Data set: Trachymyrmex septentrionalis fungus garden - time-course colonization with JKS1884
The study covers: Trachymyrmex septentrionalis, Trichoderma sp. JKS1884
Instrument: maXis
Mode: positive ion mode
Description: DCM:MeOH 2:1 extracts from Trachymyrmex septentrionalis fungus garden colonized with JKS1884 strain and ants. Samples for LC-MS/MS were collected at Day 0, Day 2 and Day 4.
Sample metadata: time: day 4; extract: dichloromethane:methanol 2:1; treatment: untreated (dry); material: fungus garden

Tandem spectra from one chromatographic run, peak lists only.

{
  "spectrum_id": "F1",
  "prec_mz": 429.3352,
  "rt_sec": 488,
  "masses": [107.0894, 109.1071, 121.1054, 131.0902, 133.1039, 135.1195, 145.1036, 147.1193, 149.1373, 159.1174, 161.0970, 161.1365, 163.1511, 173.0990, 173.1316, 175.1130, 187.1137, 191.1095, 215.1447, 269.1913, 393.3127, 411.3244],
  "heights": [68, 38, 55, 38, 48, 42, 52, 97, 38, 54, 68, 42, 48, 100, 37, 92, 79, 92, 41, 37, 70, 59]
}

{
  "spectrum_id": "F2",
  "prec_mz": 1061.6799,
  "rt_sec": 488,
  "masses": [333.2028, 335.2188, 389.2280, 445.2592, 531.3296, 573.3378, 629.3770, 671.3958, 683.4551, 715.4360, 755.4690, 783.4612, 813.4877, 814.4722, 827.5047, 867.5546, 901.5646, 903.5877, 973.5916, 974.5988, 975.6025, 1061.6785],
  "heights": [26, 11, 11, 14, 11, 11, 21, 14, 13, 13, 19, 12, 21, 12, 12, 12, 17, 12, 62, 31, 13, 100]
}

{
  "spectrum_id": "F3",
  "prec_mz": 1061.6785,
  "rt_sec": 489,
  "masses": [319.1550, 333.2036, 389.2271, 405.2225, 433.2219, 477.2472, 589.3453, 603.3528, 611.3553, 615.3497, 629.3653, 643.3837, 755.4630, 795.4675, 813.4788, 843.5534, 867.5660, 901.5661, 903.5756, 973.5823, 974.5952, 1061.6801],
  "heights": [13, 20, 17, 16, 16, 16, 15, 18, 14, 14, 22, 14, 16, 19, 22, 15, 17, 15, 13, 54, 24, 100]
}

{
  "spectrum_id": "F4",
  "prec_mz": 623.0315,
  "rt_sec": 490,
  "masses": [125.9960, 269.9369, 287.9489, 289.9432, 291.9396, 329.9578, 331.9529, 351.9605, 353.9531, 393.9710, 395.9648, 413.9763, 415.9710, 455.9868, 457.9840, 475.9929, 477.9881, 540.0045, 541.0076, 558.0181, 559.0209, 623.0327],
  "heights": [5, 5, 6, 8, 6, 5, 15, 11, 6, 27, 5, 13, 14, 20, 8, 23, 43, 98, 12, 37, 5, 100]
}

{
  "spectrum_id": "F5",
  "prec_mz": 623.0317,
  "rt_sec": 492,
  "masses": [269.9384, 287.9464, 289.9418, 290.9268, 329.9598, 331.9528, 333.9478, 351.9589, 353.9534, 373.9617, 391.9730, 393.9691, 413.9742, 415.9713, 455.9865, 457.9821, 475.9936, 477.9884, 540.0058, 541.0101, 558.0184, 623.0322],
  "heights": [5, 5, 9, 5, 5, 12, 4, 8, 6, 5, 5, 25, 16, 13, 23, 9, 24, 38, 100, 14, 34, 86]
}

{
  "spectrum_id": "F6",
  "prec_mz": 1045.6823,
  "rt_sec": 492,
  "masses": [335.2205, 449.2525, 571.3685, 601.3736, 615.3539, 631.3757, 683.4459, 686.4057, 717.4531, 725.4725, 743.4473, 757.4394, 771.4730, 773.5040, 797.5154, 883.5698, 885.5686, 901.5784, 957.5934, 958.5870, 1043.6714, 1045.6809],
  "heights": [9, 9, 11, 10, 11, 10, 8, 9, 8, 9, 11, 9, 10, 13, 11, 10, 16, 9, 47, 13, 20, 100]
}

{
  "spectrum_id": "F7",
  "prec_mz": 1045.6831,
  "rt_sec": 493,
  "masses": [333.2033, 557.3406, 587.3534, 627.3822, 725.4514, 739.4725, 741.4520, 755.4716, 756.4849, 757.4736, 771.4692, 773.4837, 797.4863, 813.4758, 851.5588, 885.5715, 886.5779, 957.5942, 958.5974, 959.5981, 1043.6790, 1045.6863],
  "heights": [11, 8, 11, 8, 9, 14, 15, 11, 9, 9, 8, 12, 16, 10, 10, 21, 10, 51, 27, 14, 9, 100]
}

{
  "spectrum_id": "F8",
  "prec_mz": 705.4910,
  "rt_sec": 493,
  "masses": [184.0745, 207.1002, 211.0600, 223.1307, 263.1256, 311.1478, 335.2194, 391.2428, 423.2345, 435.2319, 445.2523, 463.2659, 464.2642, 475.2639, 487.2649, 488.2681, 557.3453, 575.3561, 576.3571, 577.3650, 617.4034, 618.4025],
  "heights": [40, 28, 16, 15, 22, 14, 20, 20, 20, 17, 13, 62, 14, 18, 100, 29, 28, 61, 28, 19, 62, 24]
}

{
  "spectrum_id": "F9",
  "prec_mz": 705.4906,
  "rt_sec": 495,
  "masses": [184.0763, 185.0820, 195.1041, 207.1063, 211.0613, 263.1277, 322.1381, 335.1508, 338.2025, 405.2359, 423.2306, 435.2250, 447.2347, 463.2653, 487.2638, 488.2688, 557.3448, 575.3531, 576.3714, 577.3658, 599.3671, 617.3934],
  "heights": [100, 11, 7, 14, 13, 19, 11, 6, 6, 6, 19, 18, 6, 13, 27, 7, 17, 21, 9, 16, 7, 9]
}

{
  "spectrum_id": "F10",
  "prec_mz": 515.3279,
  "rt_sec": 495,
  "masses": [197.0385, 215.0468, 253.1001, 291.0775, 292.0796, 347.0970, 347.1397, 348.1393, 349.1386, 385.1992, 403.1440, 403.2034, 404.2054, 405.2053, 459.2645, 460.2676, 461.2826, 515.3232],
  "heights": [19, 13, 3, 58, 9, 3, 99, 22, 3, 3, 3, 100, 29, 6, 16, 8, 3, 6]
}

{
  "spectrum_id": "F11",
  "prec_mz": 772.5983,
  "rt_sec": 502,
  "masses": [117.0732, 155.1446, 163.1147, 184.0753, 185.0783, 245.2271, 247.2426, 257.2241, 274.2526, 275.2352, 280.2620, 282.2791, 292.2600, 293.2626, 300.2895, 301.2910, 310.2718, 364.3202, 393.3579, 556.5035, 574.5231, 592.5193],
  "heights": [2, 2, 2, 100, 4, 3, 4, 6, 9, 16, 4, 4, 18, 4, 20, 4, 2, 2, 2, 2, 9, 4]
}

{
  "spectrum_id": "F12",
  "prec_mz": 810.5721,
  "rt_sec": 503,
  "masses": [146.9854, 184.0751, 185.0448, 201.0383, 202.0433, 203.0550, 312.1178, 313.1243, 330.1511, 348.2863, 349.2903, 418.3257, 419.3295, 432.3433, 582.3607, 583.3688, 610.3851, 611.3987, 625.5190, 640.4017, 792.5550, 810.5701],
  "heights": [38, 50, 21, 100, 17, 79, 24, 35, 14, 57, 15, 45, 13, 24, 31, 12, 22, 24, 13, 23, 12, 76]
}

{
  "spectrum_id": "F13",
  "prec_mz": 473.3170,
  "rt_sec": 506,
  "masses": [249.0681, 250.0724, 305.1300, 306.1329, 361.1916, 362.1954, 363.1964, 417.2535, 418.2556],
  "heights": [28, 4, 59, 9, 100, 20, 3, 11, 4]
}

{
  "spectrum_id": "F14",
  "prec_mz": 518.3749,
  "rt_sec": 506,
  "masses": [249.0676, 305.1295, 306.1330, 361.1917, 362.1950, 363.1975, 417.2541, 418.2582, 473.3170, 474.3212],
  "heights": [6, 30, 4, 100, 21, 2, 35, 9, 11, 3]
}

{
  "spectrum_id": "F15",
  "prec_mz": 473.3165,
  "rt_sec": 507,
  "masses": [147.1225, 249.0686, 250.0729, 305.1300, 306.1362, 361.1920, 362.1947, 363.2049, 417.2534, 418.2534],
  "heights": [4, 27, 4, 65, 11, 100, 16, 3, 12, 3]
}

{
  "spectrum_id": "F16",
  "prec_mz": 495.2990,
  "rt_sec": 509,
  "masses": [115.0600, 140.1441, 165.1195, 165.1773, 182.1555, 184.0722, 187.0032, 242.2872, 243.2904, 268.2955, 269.3045, 270.3166, 284.3330, 296.3287, 300.3258, 359.2352, 365.2693, 423.8268, 479.4529, 493.3179, 493.5589, 495.2985],
  "heights": [4, 6, 5, 5, 4, 8, 5, 11, 4, 5, 5, 12, 9, 7, 11, 6, 4, 6, 5, 8, 5, 100]
}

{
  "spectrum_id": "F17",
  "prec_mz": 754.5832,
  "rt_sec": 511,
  "masses": [119.0899, 121.1029, 133.1003, 145.1051, 173.1323, 184.0767, 193.1977, 231.2126, 245.2301, 246.2311, 257.2263, 258.2295, 262.2538, 274.2540, 275.2408, 276.2612, 277.2515, 292.2643, 337.2755, 556.4996, 617.5784, 709.5117],
  "heights": [13, 16, 23, 29, 14, 85, 17, 18, 44, 13, 76, 22, 18, 100, 89, 18, 14, 45, 16, 17, 34, 13]
}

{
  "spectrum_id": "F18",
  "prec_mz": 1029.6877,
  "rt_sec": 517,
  "masses": [333.2037, 335.2157, 429.2625, 431.2399, 433.2584, 555.3667, 557.3472, 559.3467, 571.3463, 669.4175, 683.3857, 739.4750, 741.4987, 755.4686, 757.4748, 823.5117, 853.4990, 854.5162, 941.6009, 942.5987, 943.6059, 1029.6888],
  "heights": [22, 24, 26, 22, 24, 21, 22, 23, 24, 33, 24, 34, 23, 36, 23, 23, 47, 31, 100, 40, 22, 99]
}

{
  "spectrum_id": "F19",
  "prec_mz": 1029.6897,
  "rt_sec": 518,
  "masses": [335.2160, 597.3787, 629.3716, 639.3896, 681.4017, 739.4703, 741.4608, 757.4949, 763.4799, 781.4948, 782.4865, 783.5104, 795.4972, 813.4847, 853.5061, 854.5129, 923.5906, 924.5995, 941.5997, 942.6045, 943.6062, 1029.6908],
  "heights": [24, 20, 26, 16, 25, 17, 18, 17, 21, 23, 21, 18, 23, 17, 54, 23, 20, 21, 100, 67, 27, 68]
}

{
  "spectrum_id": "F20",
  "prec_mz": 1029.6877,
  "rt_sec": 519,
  "masses": [333.2008, 335.2173, 445.2529, 571.3593, 627.3895, 629.3711, 643.3790, 669.4008, 699.4696, 717.4541, 739.4767, 755.4695, 757.4854, 781.4890, 782.4893, 795.5043, 851.5790, 853.5193, 923.5918, 941.5977, 942.6066, 1029.6908],
  "heights": [17, 37, 17, 17, 21, 35, 23, 21, 20, 17, 17, 21, 25, 37, 19, 18, 16, 23, 17, 87, 48, 100]
}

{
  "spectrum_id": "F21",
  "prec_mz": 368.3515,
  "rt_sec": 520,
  "masses": [98.1052, 104.0736, 113.0888, 142.0814, 184.0801, 268.3080, 280.3008, 281.3062, 282.3137, 296.3327, 297.3399, 298.3114, 299.3083, 300.2892, 308.2987, 308.3299, 309.3377, 312.3310, 324.3288, 338.3377, 366.3730, 368.3504],
  "heights": [5, 5, 7, 5, 9, 10, 30, 7, 10, 14, 7, 9, 8, 20, 6, 7, 5, 34, 5, 8, 8, 100]
}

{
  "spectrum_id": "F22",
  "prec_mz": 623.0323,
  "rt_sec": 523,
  "masses": [269.9358, 289.9443, 290.9269, 311.9478, 329.9575, 331.9540, 351.9599, 352.9404, 353.9534, 393.9696, 413.9749, 415.9738, 455.9890, 457.9834, 475.9926, 477.9894, 478.9907, 540.0058, 541.0064, 558.0173, 559.0208, 623.0320],
  "heights": [5, 8, 6, 4, 4, 12, 9, 4, 5, 20, 14, 13, 18, 6, 23, 38, 5, 100, 14, 32, 5, 95]
}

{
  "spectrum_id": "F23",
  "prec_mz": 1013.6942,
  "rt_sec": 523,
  "masses": [317.2100, 531.3358, 601.3772, 613.3672, 629.3649, 686.4791, 701.4574, 713.4716, 715.4770, 725.4407, 739.5000, 741.4904, 742.4848, 781.4803, 783.5007, 809.5591, 851.5916, 853.5738, 925.6013, 926.6068, 927.5980, 1013.6945],
  "heights": [22, 19, 21, 22, 26, 19, 38, 19, 28, 18, 22, 30, 24, 18, 24, 18, 19, 27, 54, 39, 23, 100]
}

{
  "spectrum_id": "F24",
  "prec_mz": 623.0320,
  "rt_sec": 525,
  "masses": [269.9390, 287.9485, 289.9432, 291.9413, 329.9554, 331.9533, 333.9456, 351.9576, 393.9711, 395.9652, 413.9757, 415.9727, 455.9850, 457.9825, 475.9943, 476.9948, 477.9886, 478.9878, 540.0046, 541.0067, 558.0165, 623.0327],
  "heights": [4, 4, 5, 4, 4, 9, 4, 5, 18, 4, 17, 11, 18, 7, 22, 4, 40, 5, 94, 11, 31, 100]
}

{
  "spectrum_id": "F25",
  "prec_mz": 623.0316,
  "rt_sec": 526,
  "masses": [125.9954, 287.9481, 289.9413, 290.9286, 331.9537, 351.9610, 353.9551, 393.9707, 395.9641, 413.9749, 415.9715, 455.9870, 457.9853, 475.9921, 477.9889, 478.9880, 540.0053, 541.0110, 558.0163, 559.0217, 620.7009, 623.0313],
  "heights": [4, 5, 7, 5, 13, 8, 4, 21, 5, 16, 14, 17, 6, 22, 41, 4, 98, 13, 35, 4, 4, 100]
}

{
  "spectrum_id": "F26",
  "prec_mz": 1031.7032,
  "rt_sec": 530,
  "masses": [353.1536, 389.2303, 445.2468, 557.3485, 571.3541, 587.3568, 589.3363, 629.3698, 643.3784, 699.4636, 703.4664, 723.4405, 741.4606, 781.4778, 783.4766, 867.5668, 871.5988, 901.5679, 903.5660, 943.6177, 944.6139, 1031.7029],
  "heights": [18, 14, 20, 15, 16, 16, 18, 30, 19, 14, 14, 19, 35, 15, 16, 16, 15, 33, 20, 50, 33, 100]
}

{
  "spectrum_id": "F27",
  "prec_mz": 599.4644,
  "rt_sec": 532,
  "masses": [105.0745, 106.0735, 109.0899, 122.1034, 124.0901, 125.0873, 149.1353, 161.1410, 173.1448, 195.0971, 246.2185, 279.2822, 281.2566, 301.2111, 319.2229, 320.2260, 381.2204, 409.3662, 441.2190, 528.2652, 596.6577, 599.4607],
  "heights": [4, 4, 4, 4, 13, 14, 7, 5, 4, 7, 4, 4, 4, 8, 100, 28, 4, 4, 6, 4, 4, 56]
}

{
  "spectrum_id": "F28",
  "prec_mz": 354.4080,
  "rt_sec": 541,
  "masses": [102.0972, 121.1065, 336.3562, 352.3559, 354.4076],
  "heights": [2, 1, 1, 2, 100]
}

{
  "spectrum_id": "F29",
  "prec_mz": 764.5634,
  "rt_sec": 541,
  "masses": [95.0952, 100.0578, 124.1104, 143.0898, 163.1198, 163.1485, 164.0128, 184.0757, 185.0356, 185.0755, 186.0806, 195.1398, 334.2752, 463.2975, 467.3662, 482.2725, 496.3233, 575.4964, 576.5010, 584.5179, 602.5102, 764.5658],
  "heights": [1, 1, 1, 1, 1, 1, 1, 20, 1, 2, 1, 1, 1, 1, 1, 1, 1, 1, 1, 1, 1, 100]
}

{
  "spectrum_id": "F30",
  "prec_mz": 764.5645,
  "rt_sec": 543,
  "masses": [109.0877, 123.1214, 126.1050, 127.0404, 135.1219, 147.0435, 164.0070, 165.0723, 173.0989, 184.0743, 185.0761, 189.1160, 215.1837, 284.2661, 317.2054, 337.0940, 483.2433, 575.5038, 576.5319, 597.4478, 762.6110, 764.5658],
  "heights": [3, 4, 4, 4, 8, 3, 4, 4, 4, 100, 15, 4, 5, 4, 7, 3, 4, 5, 7, 10, 4, 72]
}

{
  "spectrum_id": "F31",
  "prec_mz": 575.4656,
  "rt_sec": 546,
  "masses": [105.0758, 121.1038, 123.1200, 137.0979, 139.1174, 141.1308, 161.1390, 187.1497, 193.1699, 221.1492, 249.2287, 270.3160, 277.2158, 278.2235, 295.2313, 296.2289, 319.2229, 324.2996, 326.3809, 573.3977, 573.4542, 575.4651],
  "heights": [10, 8, 7, 8, 7, 7, 7, 8, 8, 8, 7, 15, 64, 7, 27, 16, 17, 7, 13, 9, 12, 100]
}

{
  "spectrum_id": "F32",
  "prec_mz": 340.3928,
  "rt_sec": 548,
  "masses": [110.0976, 338.3421, 340.3924],
  "heights": [1, 15, 100]
}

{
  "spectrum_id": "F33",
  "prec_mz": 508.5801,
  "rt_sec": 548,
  "masses": [254.2775, 256.3003, 284.3308, 338.3789, 340.3904, 356.3872, 357.3932, 506.5611, 508.5801],
  "heights": [1, 3, 3, 1, 1, 11, 1, 1, 100]
}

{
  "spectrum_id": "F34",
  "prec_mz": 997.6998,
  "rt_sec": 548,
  "masses": [335.2190, 433.2528, 517.2828, 517.3468, 597.3804, 598.3848, 627.3872, 628.3965, 645.3994, 667.4421, 669.4019, 699.4731, 739.4720, 757.4894, 769.4922, 779.5136, 821.5186, 822.5219, 891.6014, 909.6091, 910.6136, 997.6963],
  "heights": [80, 38, 31, 38, 34, 27, 32, 35, 32, 28, 39, 26, 30, 27, 33, 40, 45, 49, 46, 100, 49, 52]
}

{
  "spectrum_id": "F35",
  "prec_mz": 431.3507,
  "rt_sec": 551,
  "masses": [137.0656, 151.0791, 161.0607, 165.0558, 165.0949, 167.0728, 168.0760, 175.0800, 175.1141, 177.0960, 179.0692, 179.1062, 181.0869, 189.0924, 191.1083, 193.0861, 203.1067, 205.1233, 207.1035, 217.1211, 221.1186, 431.3542],
  "heights": [6, 28, 7, 26, 14, 100, 13, 8, 5, 8, 8, 8, 7, 8, 6, 13, 15, 5, 16, 7, 9, 7]
}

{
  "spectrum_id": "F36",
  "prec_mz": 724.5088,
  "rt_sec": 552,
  "masses": [206.1927, 207.1943, 234.2231, 439.2080, 493.2407, 494.2635, 495.2666, 511.2594, 544.5078, 549.3169, 550.3145, 551.3200, 567.3190, 568.3245, 605.3767, 606.3743, 623.3870, 624.3943, 661.4361, 662.4348, 679.4506, 680.4647],
  "heights": [100, 14, 31, 19, 24, 12, 24, 46, 30, 56, 17, 18, 61, 18, 48, 25, 62, 18, 56, 16, 42, 15]
}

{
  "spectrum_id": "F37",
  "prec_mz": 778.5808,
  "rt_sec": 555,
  "masses": [184.0737, 348.2878, 496.3227, 778.5815],
  "heights": [1, 1, 1, 100]
}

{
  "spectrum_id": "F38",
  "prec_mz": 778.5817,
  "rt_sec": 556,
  "masses": [184.0752, 348.2840, 496.3264, 778.5797],
  "heights": [1, 1, 1, 100]
}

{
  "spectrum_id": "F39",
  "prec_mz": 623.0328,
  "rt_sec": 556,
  "masses": [204.9740, 269.9376, 287.9476, 289.9434, 290.9264, 291.9395, 331.9545, 351.9619, 353.9535, 393.9691, 395.9666, 413.9758, 415.9698, 455.9867, 457.9817, 475.9946, 477.9887, 478.9886, 540.0058, 541.0101, 558.0170, 623.0329],
  "heights": [6, 5, 6, 8, 5, 4, 16, 7, 6, 22, 4, 18, 17, 21, 7, 23, 35, 5, 100, 12, 30, 97]
}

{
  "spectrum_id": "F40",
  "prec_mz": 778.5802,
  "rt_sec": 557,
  "masses": [95.0954, 184.0745, 185.0739, 202.0397, 229.1484, 237.1606, 337.2810, 348.2768, 355.0692, 434.3244, 496.3279, 506.3331, 599.4136, 599.5447, 617.5295, 737.5453, 778.5805],
  "heights": [1, 2, 1, 1, 1, 1, 1, 1, 1, 1, 1, 1, 1, 1, 1, 1, 100]
}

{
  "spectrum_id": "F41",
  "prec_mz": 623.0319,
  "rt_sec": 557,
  "masses": [247.9300, 289.9419, 291.9373, 300.3269, 331.9549, 351.9595, 353.9530, 393.9691, 411.9804, 413.9783, 415.9701, 455.9856, 456.9883, 457.9848, 475.9928, 477.9889, 478.9937, 540.0054, 541.0057, 558.0220, 620.7087, 623.0319],
  "heights": [4, 8, 7, 5, 13, 7, 5, 30, 4, 17, 16, 22, 4, 8, 23, 40, 5, 100, 11, 35, 6, 100]
}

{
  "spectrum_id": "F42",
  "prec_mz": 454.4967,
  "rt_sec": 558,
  "masses": [170.1931, 187.0400, 200.2404, 282.3184, 300.3252, 301.3295, 452.5173],
  "heights": [3, 4, 3, 10, 100, 20, 43]
}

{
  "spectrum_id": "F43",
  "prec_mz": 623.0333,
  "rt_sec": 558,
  "masses": [287.9481, 289.9422, 291.9367, 329.9542, 331.9514, 333.9508, 351.9581, 353.9568, 393.9707, 413.9764, 415.9724, 455.9885, 457.9799, 475.9934, 477.9895, 478.9844, 540.0056, 541.0051, 558.0156, 559.0157, 620.7068, 623.0318],
  "heights": [4, 9, 8, 5, 11, 9, 10, 5, 28, 16, 18, 19, 7, 18, 40, 6, 100, 14, 31, 4, 6, 74]
}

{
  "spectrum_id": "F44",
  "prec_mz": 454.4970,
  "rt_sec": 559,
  "masses": [109.1085, 187.0763, 268.2879, 282.3152, 300.3248, 301.3292, 302.3373, 339.3771, 394.4136, 452.5193],
  "heights": [4, 2, 2, 6, 100, 19, 2, 2, 2, 41]
}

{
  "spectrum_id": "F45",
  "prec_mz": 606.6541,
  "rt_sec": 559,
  "masses": [113.1015, 267.2732, 268.2899, 282.2743, 284.3299, 294.3114, 296.3388, 299.3102, 299.3452, 307.1211, 328.3571, 340.3876, 352.4000, 354.3570, 384.1554, 432.3486, 527.4506, 541.4859, 590.6711, 603.5412, 604.6345, 606.6529],
  "heights": [3, 3, 2, 3, 3, 3, 4, 3, 2, 2, 3, 4, 3, 2, 3, 2, 2, 2, 2, 2, 7, 100]
}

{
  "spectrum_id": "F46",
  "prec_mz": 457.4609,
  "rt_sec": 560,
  "masses": [95.0798, 95.0921, 109.1056, 111.1241, 123.1221, 135.0843, 137.1357, 171.0045, 187.0420, 191.1130, 203.0916, 209.0834, 255.1292, 288.2401, 296.3076, 300.3256, 301.2372, 301.3248, 302.3370, 333.3555, 403.4284, 454.5170],
  "heights": [9, 11, 31, 5, 9, 5, 5, 5, 7, 5, 6, 5, 5, 6, 5, 100, 4, 43, 6, 5, 4, 7]
}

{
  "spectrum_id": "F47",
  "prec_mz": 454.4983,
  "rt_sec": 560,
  "masses": [187.0429, 282.3125, 283.3123, 284.3338, 300.3252, 301.3287, 352.3865, 452.5179],
  "heights": [3, 10, 3, 2, 100, 22, 3, 33]
}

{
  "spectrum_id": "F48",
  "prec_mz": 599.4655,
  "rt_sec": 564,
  "masses": [109.1037, 147.1213, 153.1272, 165.1282, 195.0926, 195.1398, 263.2398, 265.1480, 275.0514, 281.2391, 283.2301, 309.2527, 313.3334, 317.2078, 318.2138, 321.2320, 326.3068, 335.2097, 502.3695, 595.6703, 597.6332, 599.4622],
  "heights": [8, 4, 4, 4, 5, 5, 4, 4, 4, 4, 5, 6, 6, 73, 23, 6, 5, 4, 5, 4, 5, 100]
}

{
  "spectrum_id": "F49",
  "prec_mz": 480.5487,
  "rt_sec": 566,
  "masses": [98.9901, 148.9702, 170.1938, 181.0845, 187.1097, 226.2157, 226.2419, 228.2702, 256.3007, 322.3538, 328.3556, 329.3640, 338.3668, 340.3995, 356.3744, 392.4232, 407.4288, 420.2399, 478.3932, 478.5348, 480.5485],
  "heights": [1, 1, 1, 1, 1, 1, 2, 4, 2, 2, 10, 2, 2, 1, 1, 1, 2, 1, 1, 2, 100]
}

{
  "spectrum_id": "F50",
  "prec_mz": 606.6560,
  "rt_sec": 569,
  "masses": [109.1070, 123.0803, 239.1468, 267.2744, 268.2795, 279.2390, 282.2803, 282.3162, 296.3314, 298.3203, 321.2485, 322.2463, 323.3271, 332.2874, 340.3876, 392.4138, 475.4014, 590.6054, 603.4839, 604.4749, 604.5093, 606.6536],
  "heights": [3, 3, 3, 3, 3, 3, 3, 3, 5, 4, 3, 4, 8, 2, 2, 3, 2, 3, 7, 3, 3, 100]
}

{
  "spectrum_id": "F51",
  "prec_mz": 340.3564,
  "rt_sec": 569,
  "masses": [95.0919, 96.0869, 98.1013, 111.1236, 126.1311, 149.1277, 152.1174, 168.1750, 211.2286, 227.2587, 294.3113, 298.0840, 322.2957, 322.3454, 323.3463, 324.3528, 338.3365, 338.3706, 340.3564],
  "heights": [3, 1, 5, 2, 1, 1, 1, 1, 1, 1, 1, 1, 1, 14, 4, 1, 5, 1, 100]
}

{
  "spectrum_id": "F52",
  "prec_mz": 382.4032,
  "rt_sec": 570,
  "masses": [123.1243, 128.1104, 171.0881, 184.2060, 198.1952, 269.2905, 270.2907, 282.3149, 283.3183, 296.3364, 322.3420, 338.3813, 339.1304, 340.3546, 340.3930, 341.3602, 341.3977, 380.1769, 380.3887, 382.4024],
  "heights": [2, 3, 2, 3, 3, 2, 2, 9, 5, 8, 2, 11, 2, 24, 13, 9, 2, 3, 3, 100]
}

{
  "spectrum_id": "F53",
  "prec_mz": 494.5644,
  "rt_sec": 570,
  "masses": [122.1016, 149.0633, 149.1210, 175.1149, 191.1019, 268.3044, 270.3185, 281.2710, 282.3194, 300.3273, 301.3286, 302.2841, 334.8112, 336.8098, 338.3635, 354.8154, 357.3850, 361.7905, 426.8115, 444.8161, 492.5455, 494.5636],
  "heights": [3, 4, 2, 6, 4, 3, 3, 3, 5, 7, 3, 4, 4, 4, 3, 4, 3, 2, 3, 2, 4, 100]
}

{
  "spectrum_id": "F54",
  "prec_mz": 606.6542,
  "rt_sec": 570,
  "masses": [135.1159, 186.9649, 249.1031, 267.2554, 285.3473, 296.3289, 297.3307, 298.3254, 323.1906, 323.3336, 324.1943, 324.3293, 326.2170, 352.3973, 542.5201, 590.6426, 603.4814, 604.4468, 604.4902, 604.5265, 604.6296, 606.6528],
  "heights": [3, 2, 2, 4, 3, 3, 2, 2, 3, 5, 3, 2, 6, 4, 3, 3, 5, 2, 3, 4, 3, 100]
}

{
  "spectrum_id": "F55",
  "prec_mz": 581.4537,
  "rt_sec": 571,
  "masses": [95.0979, 121.1098, 268.3031, 272.2844, 282.2776, 296.3170, 299.3107, 300.3237, 301.2096, 301.3232, 302.2187, 303.2344, 304.2318, 322.3419, 324.3622, 328.3586, 337.1906, 497.2767, 562.6318, 578.4868, 578.6187, 579.6209],
  "heights": [6, 9, 13, 5, 9, 9, 5, 19, 29, 5, 10, 11, 11, 5, 11, 7, 7, 5, 13, 8, 100, 52]
}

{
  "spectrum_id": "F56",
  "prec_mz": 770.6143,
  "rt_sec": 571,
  "masses": [109.1030, 125.0036, 175.1519, 184.0731, 233.2278, 247.2451, 250.2522, 262.2531, 263.2593, 276.2759, 280.2630, 290.2831, 291.2878, 300.2872, 308.3019, 329.3327, 396.3398, 572.5310, 573.5486, 574.5548, 590.5429, 591.5549],
  "heights": [7, 8, 7, 48, 13, 7, 15, 100, 18, 15, 8, 81, 27, 8, 10, 7, 16, 18, 12, 15, 10, 8]
}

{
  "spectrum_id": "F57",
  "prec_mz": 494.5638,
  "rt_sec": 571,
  "masses": [119.0851, 170.8738, 175.1210, 215.1810, 226.8906, 240.2678, 242.2822, 262.2441, 270.3276, 274.8016, 282.3125, 284.3314, 285.3294, 300.3256, 301.3244, 302.2848, 318.7980, 336.7952, 337.8077, 343.8186, 356.3870, 494.5637],
  "heights": [3, 3, 3, 5, 4, 5, 4, 4, 4, 5, 4, 5, 3, 11, 4, 4, 4, 6, 4, 7, 3, 100]
}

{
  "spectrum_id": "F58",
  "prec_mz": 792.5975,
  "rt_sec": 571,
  "masses": [97.1094, 123.1224, 166.0539, 175.1128, 184.0761, 185.0809, 186.0807, 187.1078, 194.9979, 243.1712, 291.1879, 291.2375, 293.2075, 311.1460, 467.3653, 507.4084, 510.3049, 605.5493, 622.6340, 789.5010, 789.6201, 792.5994],
  "heights": [4, 5, 3, 3, 54, 6, 7, 3, 3, 3, 3, 3, 3, 3, 3, 3, 3, 3, 3, 3, 4, 100]
}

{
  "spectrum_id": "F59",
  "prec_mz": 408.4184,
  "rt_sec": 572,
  "masses": [112.1146, 123.0435, 123.1207, 137.0651, 138.1297, 145.0584, 145.0995, 150.0312, 156.1412, 156.1740, 184.1064, 187.1261, 308.3196, 351.4016, 352.3927, 353.3859, 380.3930, 380.4247, 393.1926, 394.4377, 406.4037, 408.4188],
  "heights": [4, 4, 6, 4, 8, 5, 8, 4, 49, 7, 4, 5, 6, 5, 27, 7, 4, 4, 4, 8, 4, 100]
}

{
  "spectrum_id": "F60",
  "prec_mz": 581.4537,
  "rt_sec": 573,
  "masses": [109.1045, 123.1201, 265.2723, 267.2729, 268.2963, 269.3031, 270.2848, 282.2801, 282.3120, 296.3329, 300.2877, 300.3276, 301.2127, 302.2146, 303.2281, 324.3595, 563.6137, 564.5314, 565.5378, 578.4745, 578.6177, 579.6269],
  "heights": [9, 13, 10, 9, 12, 9, 13, 19, 11, 21, 28, 41, 60, 22, 32, 23, 12, 12, 9, 8, 100, 76]
}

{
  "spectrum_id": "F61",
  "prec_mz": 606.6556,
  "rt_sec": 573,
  "masses": [197.0719, 209.1364, 267.2702, 279.2346, 280.2962, 282.2974, 323.1916, 323.3315, 325.2076, 352.3881, 354.3647, 383.1386, 439.2039, 440.2118, 495.2622, 496.2713, 497.2975, 551.3229, 604.5184, 604.6329, 604.6698, 606.6508],
  "heights": [3, 4, 8, 8, 4, 5, 6, 6, 8, 3, 3, 11, 15, 5, 19, 5, 3, 6, 5, 6, 6, 100]
}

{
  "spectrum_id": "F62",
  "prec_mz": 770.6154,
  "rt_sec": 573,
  "masses": [164.0086, 184.0740, 233.2235, 250.2531, 262.2526, 263.2494, 280.2595, 290.2865, 319.2215, 323.1979, 325.2132, 328.3199, 560.5388, 561.5518, 572.5380, 573.5338, 574.5637, 575.5438, 590.5485, 591.5490, 604.5204, 767.6631],
  "heights": [9, 53, 14, 11, 100, 15, 5, 22, 7, 8, 11, 9, 6, 5, 8, 8, 5, 8, 6, 6, 6, 6]
}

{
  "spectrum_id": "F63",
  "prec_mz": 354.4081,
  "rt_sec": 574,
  "masses": [354.3738, 354.4081],
  "heights": [25, 100]
}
